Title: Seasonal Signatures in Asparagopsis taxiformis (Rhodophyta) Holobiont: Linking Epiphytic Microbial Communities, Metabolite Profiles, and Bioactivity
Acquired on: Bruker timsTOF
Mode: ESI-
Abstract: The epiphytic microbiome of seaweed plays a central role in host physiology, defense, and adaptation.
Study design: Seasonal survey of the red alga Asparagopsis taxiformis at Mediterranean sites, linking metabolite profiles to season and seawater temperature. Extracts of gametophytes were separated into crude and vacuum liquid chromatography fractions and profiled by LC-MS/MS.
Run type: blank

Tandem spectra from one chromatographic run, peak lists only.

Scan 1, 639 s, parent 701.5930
major (over 30%): 641.5728,642.5760. moderate (10 to 30%): 643.5753.

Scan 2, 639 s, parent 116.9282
major (over 30%): 116.9284,100.9256.

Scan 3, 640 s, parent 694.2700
major (over 30%): 126.9051,255.2301.

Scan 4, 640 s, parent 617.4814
major (over 30%): 363.1855,531.3737,601.4527,617.4825,532.3722. moderate (10 to 30%): 364.1862,602.4510,603.4493,365.1857. minor (up to 10%): 533.3686,533.3452.

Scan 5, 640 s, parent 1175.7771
major (over 30%): 1175.7748. moderate (10 to 30%): 1173.7709.

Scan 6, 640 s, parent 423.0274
major (over 30%): 365.1662,109.0297.

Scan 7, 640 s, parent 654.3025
major (over 30%): 112.9861. minor (up to 10%): 162.9824,312.2893.

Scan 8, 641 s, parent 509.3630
major (over 30%): 434.2661.

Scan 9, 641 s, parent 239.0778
major (over 30%): 221.0659,222.0674. moderate (10 to 30%): 220.0918.

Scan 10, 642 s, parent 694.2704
major (over 30%): 174.8424.

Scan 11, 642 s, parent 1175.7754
major (over 30%): 1175.7799. minor (up to 10%): 116.9309.

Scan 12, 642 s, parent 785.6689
major (over 30%): 785.6725,227.2021,281.2483,253.2181,727.5365. moderate (10 to 30%): 116.9291,769.6343,463.2927,531.3722,532.3782,255.2288,699.5491,533.3625,126.9056,130.9445,196.9914,141.0179. minor (up to 10%): 228.2016,235.0837,771.6298.
